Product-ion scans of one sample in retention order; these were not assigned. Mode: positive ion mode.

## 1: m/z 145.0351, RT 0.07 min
122.019 100
84.960 15
97.008 11
121.966 6

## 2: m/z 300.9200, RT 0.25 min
140.068 100
184.094 42
125.021 31
96.922 13
80.948 11
112.896 8
164.030 6
164.920 5
114.893 5
74.097 5
180.904 3

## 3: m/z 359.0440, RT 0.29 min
359.044 100
269.048 55
199.990 17
287.059 17
301.038 13
204.024 12
62.982 10
132.003 9
257.048 9
255.033 8
315.053 5
134.019 5
138.053 4
146.019 4
226.006 4
160.035 3
191.040 3
271.064 2
189.061 2
96.922 2
313.038 2
270.051 2
175.046 2
283.026 2

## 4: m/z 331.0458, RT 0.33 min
287.055 100
243.065 74
225.055 66
331.049 64
56.965 47
269.044 41
305.065 34
199.075 22
261.075 16
211.105 15
164.023 14
217.086 12
125.107 11
201.055 9
142.017 9
231.065 9
211.069 8
200.023 8
72.960 7
144.033 7
211.996 7
146.013 7
181.065 7
251.034 6
182.034 6
172.028 6
288.058 6
130.017 5
160.028 5
128.001 5
197.060 5
245.044 5
213.055 5
156.033 5
143.031 5
183.044 5

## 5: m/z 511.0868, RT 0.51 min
302.019 100
120.081 94
346.010 92
112.100 82
166.086 69
71.930 6
132.946 6
72.937 6
243.006 6
99.948 6
174.008 5
114.935 5
302.053 4
90.948 4
186.045 4
70.066 4
130.967 4
97.076 3
187.799 3
157.991 3
331.041 3
162.010 3
108.957 3
201.909 3
303.023 3

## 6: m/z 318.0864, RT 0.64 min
318.089 100
289.062 19
182.043 16
142.862 16
184.047 14
163.201 13
313.757 13
79.905 13
137.004 13

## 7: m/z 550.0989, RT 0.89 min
188.070 100
205.097 27
146.060 20
302.019 8
346.009 6
189.074 6
112.100 6

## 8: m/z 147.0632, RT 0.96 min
118.065 100
119.069 18
91.054 7
147.064 6

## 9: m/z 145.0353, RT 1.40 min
122.019 100
84.960 18
118.065 15
97.008 12
102.970 4

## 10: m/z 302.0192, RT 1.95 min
112.099 100
70.065 25
302.019 12
72.937 11
90.948 9
157.006 9
116.951 8
229.997 5
114.935 5
97.076 4
132.945 4
115.979 4
132.982 4
133.990 4
99.092 4
71.930 4
130.966 4
156.089 4
111.092 3
99.948 3
243.006 3

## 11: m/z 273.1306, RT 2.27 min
273.131 100
58.066 29
123.117 5
250.940 4
85.979 3

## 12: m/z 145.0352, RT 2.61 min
122.019 100
84.960 12
97.008 11
121.966 4

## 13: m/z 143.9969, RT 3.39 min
122.019 100
84.960 80
120.024 44
97.008 25
102.970 20
121.966 9
120.981 8
79.018 4

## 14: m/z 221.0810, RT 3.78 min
179.070 100
156.970 58
221.080 18
138.958 9
113.963 8
90.977 7
58.066 6

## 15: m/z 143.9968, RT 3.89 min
122.019 100
84.960 69
120.024 50
97.008 21
102.970 18
121.966 12
120.981 10
79.018 7
60.958 5

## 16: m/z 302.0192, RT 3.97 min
112.099 100
70.066 23
90.948 18
302.020 15
71.929 9
72.938 7
116.951 7
99.948 6
157.006 6
114.935 5
156.090 5
130.967 5
84.960 5
174.009 4
243.007 4
99.092 4
107.950 4
132.946 4
115.980 4
111.092 4
144.982 3
108.958 3
191.089 3
117.959 3
253.926 3
167.836 3

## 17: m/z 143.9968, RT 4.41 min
122.019 100
84.960 63
120.024 38
97.008 20
102.970 18
121.966 17
79.018 7
120.981 7
60.958 6

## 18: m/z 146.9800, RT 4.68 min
123.964 100
124.015 31
64.928 18
122.019 5
105.070 5
119.086 5
105.954 4
64.955 3
91.054 3

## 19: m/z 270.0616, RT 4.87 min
252.051 100
270.061 88
255.040 47
84.960 9
76.951 7
237.027 7
195.057 6
106.119 6
160.917 6

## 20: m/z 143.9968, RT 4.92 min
121.966 100
122.019 84
84.960 64
120.023 34
62.930 17
97.008 16
79.018 14
102.970 13
103.955 11
88.023 10
120.965 9
60.958 7
120.981 6
128.062 3

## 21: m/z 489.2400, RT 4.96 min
80.948 100
465.251 20
453.259 16
447.242 13
489.234 9
448.244 7
466.259 7

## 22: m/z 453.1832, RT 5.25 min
371.129 100
171.117 15
307.114 13
372.136 9
444.800 8
137.913 8
55.021 6

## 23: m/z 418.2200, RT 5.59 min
119.086 100
120.089 65
121.092 17

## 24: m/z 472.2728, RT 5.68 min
449.257 100
431.247 40
80.948 12
413.237 8
271.111 7
247.150 6

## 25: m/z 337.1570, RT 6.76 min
291.125 100
273.112 35
271.099 22
253.087 10
309.135 10
314.142 7
67.055 6
272.057 5
296.129 5
249.080 5
67.005 4

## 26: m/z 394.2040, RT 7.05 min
371.188 100
353.178 68
351.161 12
277.215 7
161.133 6
193.871 6
136.914 6

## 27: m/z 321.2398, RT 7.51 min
321.240 100
274.854 17
256.841 4
215.208 3

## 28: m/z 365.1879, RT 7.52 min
319.157 100
301.146 89
299.130 34
281.119 33
302.146 9
283.133 9
72.937 9
347.293 8
210.179 7
99.853 6
57.071 5

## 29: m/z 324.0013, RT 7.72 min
264.988 100
198.953 31
239.009 22
196.998 20
324.003 19
112.930 10
281.992 9
212.969 9
282.998 8
129.933 7
158.959 7
238.000 7
200.969 7
224.979 4
85.915 4

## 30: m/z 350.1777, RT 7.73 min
309.151 100
327.162 90
307.135 52
328.165 8
310.155 7
305.117 6
72.937 6
308.140 6
90.948 5
63.929 4

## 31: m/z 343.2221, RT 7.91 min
112.100 100
343.223 95
302.019 38
70.065 23
300.024 15
114.935 8
90.948 8
243.006 5
72.937 5
174.008 5
102.055 4
116.951 4
97.076 4
259.021 4
229.998 4
99.948 4
88.953 4
105.966 4
99.118 3

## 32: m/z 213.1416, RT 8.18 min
149.940 100
131.930 39
90.903 12
167.951 10
213.142 10
172.957 5
88.076 4
145.043 4
148.943 3

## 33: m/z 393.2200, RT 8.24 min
329.177 100
347.188 55
309.150 25
311.166 19
327.162 17
307.134 16
330.181 8
325.145 5
348.191 5

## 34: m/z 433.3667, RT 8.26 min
329.177 100
347.187 42
309.150 21
311.167 17
415.354 10
327.162 10
307.135 10
388.192 4
352.193 4
95.086 3
370.203 3

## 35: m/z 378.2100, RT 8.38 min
337.182 100
355.193 83
335.167 57
353.177 13
333.150 12
356.196 7
218.870 6
90.948 5
72.938 5
338.185 5
331.135 4
355.126 4
62.090 4
339.748 3

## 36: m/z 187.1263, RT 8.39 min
88.022 100
187.124 64
122.964 41
83.086 13
171.001 5
55.055 5

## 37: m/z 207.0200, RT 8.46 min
115.964 100
133.975 41
184.001 12
113.964 10
165.991 9
131.974 5
80.948 5
116.972 5

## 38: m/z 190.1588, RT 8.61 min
190.159 100
149.023 75
149.939 5
88.991 5
185.846 5
51.952 4

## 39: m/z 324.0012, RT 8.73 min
264.988 100
324.000 26
198.954 25
212.969 18
158.959 16
196.998 15
239.009 15
281.991 14
251.979 10
181.951 10
196.939 9
107.058 9
105.043 8
80.948 8
238.000 7
282.998 6
164.143 4
195.967 4
66.031 4

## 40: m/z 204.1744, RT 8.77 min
204.175 100
113.964 48
131.974 23
154.990 4
187.148 4
72.937 3
148.112 3
90.948 2
112.966 2
121.089 2

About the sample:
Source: Rattus norvegicus
Mass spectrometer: Q Exactive
Study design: Rat plasma metabolomics from a sleep study in Sprague-Dawley rats. Design crosses diet (prebiotic vs control chow), circadian disruption (CDR vs normal light-dark cycle) and social defeat (SD vs home cage control).
Preparation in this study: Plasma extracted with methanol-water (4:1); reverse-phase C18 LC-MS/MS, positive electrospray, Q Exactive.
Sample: material: blood plasma; time: day 60; strain: Sprague-Dawley; light cycle: circadian disruption; latitude and longitude as deposited: 40.10 N, 102.50 W; method: C18 reverse phase, positive mode, Q Exactive; extract: methanol-water (4:1); treatment: control diet
Title: ONR Primary - Rat - plasma
Tags: GNPS, ONR, sleep, metabolomics
